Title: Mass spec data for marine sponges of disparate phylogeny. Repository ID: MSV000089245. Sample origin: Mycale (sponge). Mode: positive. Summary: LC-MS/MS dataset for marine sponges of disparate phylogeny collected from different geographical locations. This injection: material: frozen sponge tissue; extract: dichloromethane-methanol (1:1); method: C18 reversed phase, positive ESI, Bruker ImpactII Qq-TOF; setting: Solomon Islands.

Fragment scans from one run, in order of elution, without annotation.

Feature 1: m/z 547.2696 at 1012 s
above 20% of base peak: m/z 547.2701
below 20%: m/z 516.2520	507.3446	504.2520	488.2545	476.2576	476.2191	473.1988	398.3128	397.3111

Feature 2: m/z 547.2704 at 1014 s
above 20% of base peak: m/z 547.2704
below 20%: m/z 519.2758	516.2545	507.3458	504.2534	488.2554	487.2477	476.2197	473.1985	398.3137	397.3103

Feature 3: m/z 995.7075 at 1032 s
above 20% of base peak: m/z 995.7081	979.6863	978.6827
below 20%: m/z 981.6944	980.6891	977.6947	875.6384	874.6359	184.0735

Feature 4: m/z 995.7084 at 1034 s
above 20% of base peak: m/z 995.7084	979.6863	978.6828
below 20%: m/z 993.6896	981.6894	980.6895	977.6974	875.6371	874.6349

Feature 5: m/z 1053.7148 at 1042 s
above 20% of base peak: m/z 1053.7150
below 20%: m/z 1010.7301	1009.7244

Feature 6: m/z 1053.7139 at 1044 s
above 20% of base peak: m/z 1053.7139
below 20%: m/z 1011.7297	1010.7266	1009.7273

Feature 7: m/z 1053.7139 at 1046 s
above 20% of base peak: m/z 1053.7140
below 20%: m/z 1010.7275	1009.7257

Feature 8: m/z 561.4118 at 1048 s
above 20% of base peak: m/z 561.4116
below 20%: m/z 223.0936	181.0467

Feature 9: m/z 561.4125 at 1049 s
above 20% of base peak: m/z 561.4123	223.0935
below 20%: m/z 224.0970	181.0472

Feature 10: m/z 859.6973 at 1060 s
above 20% of base peak: m/z 204.0861	184.0730
below 20%: m/z 856.6746	656.6190	205.0894	186.0760	185.0753	168.0650	144.0643	138.0544	126.0543

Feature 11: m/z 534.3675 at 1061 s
above 20% of base peak: m/z 534.3681
below 20%: m/z 532.8169	504.2509	394.1698	393.6679	384.6616	109.1011	97.1004	95.0856	87.0437	83.0858

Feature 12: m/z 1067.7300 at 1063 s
above 20% of base peak: m/z 1067.7314
below 20%: m/z 1065.6351	1064.6310	1025.7493	1024.7444	1023.7424	608.2620	607.2567

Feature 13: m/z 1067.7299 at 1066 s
above 20% of base peak: m/z 1067.7286
below 20%: m/z 1064.6261	1025.7465	1024.7430	1023.7393	608.2565	607.2540	546.3792	450.2999

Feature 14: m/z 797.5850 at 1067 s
above 20% of base peak: m/z 184.0724
below 20%: m/z 797.5849	196.0730	185.0750	168.0783	146.9814	86.0963

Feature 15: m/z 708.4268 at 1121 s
above 20% of base peak: m/z 708.4260	676.3997	518.2543	487.2304	486.2275
below 20%: m/z 677.4038	519.2576	488.2357

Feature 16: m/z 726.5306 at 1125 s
above 20% of base peak: m/z 726.5311	119.0852
below 20%: m/z 681.4720	184.0734	135.0799	129.0540	120.0884	111.0437

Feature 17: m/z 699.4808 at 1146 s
above 20% of base peak: m/z 699.4802	613.4441
below 20%: m/z 614.4490	527.4077

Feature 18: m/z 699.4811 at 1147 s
above 20% of base peak: m/z 699.4807	613.4430
below 20%: m/z 615.4493	614.4474	528.4107	527.4072

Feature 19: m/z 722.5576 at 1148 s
above 20% of base peak: m/z 722.5564
below 20%: m/z 677.4985	155.0703

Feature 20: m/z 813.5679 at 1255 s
above 20% of base peak: m/z 813.5674	536.2741	535.2695	534.2625	184.0732
below 20%: m/z 537.2785

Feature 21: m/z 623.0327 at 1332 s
above 20% of base peak: m/z 623.0329	558.0194	540.0072	477.9885	475.9950	455.9880	393.9721

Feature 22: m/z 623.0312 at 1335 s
above 20% of base peak: m/z 623.0330	558.0154	540.0069	477.9905	475.9945	455.9866	393.9712

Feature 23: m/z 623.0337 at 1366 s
above 20% of base peak: m/z 623.0329	558.0168	540.0069	477.9909	475.9929	455.9870	413.9763	393.9711
below 20%: m/z 415.9750	331.9552

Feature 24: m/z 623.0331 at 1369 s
above 20% of base peak: m/z 623.0322	558.0170	540.0057	477.9897	475.9933	455.9877	393.9699
below 20%: m/z 415.9714	331.9534

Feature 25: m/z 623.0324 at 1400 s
above 20% of base peak: m/z 623.0321	558.0165	540.0076	477.9906	475.9951	455.9872	415.9722	413.9789	393.9697	331.9533

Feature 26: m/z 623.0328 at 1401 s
above 20% of base peak: m/z 623.0326	558.0164	540.0082	477.9897	475.9935	455.9874	413.9758	393.9712	331.9537

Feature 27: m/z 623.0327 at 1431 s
above 20% of base peak: m/z 623.0328	558.0191	540.0049	477.9885	475.9937	455.9866	393.9689

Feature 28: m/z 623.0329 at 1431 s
above 20% of base peak: m/z 623.0317	558.0170	540.0066	477.9890	475.9939	455.9891	413.9770	393.9707	331.9535

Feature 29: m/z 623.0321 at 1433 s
above 20% of base peak: m/z 623.0318	558.0170	540.0068	477.9904	475.9940	455.9858	331.9527
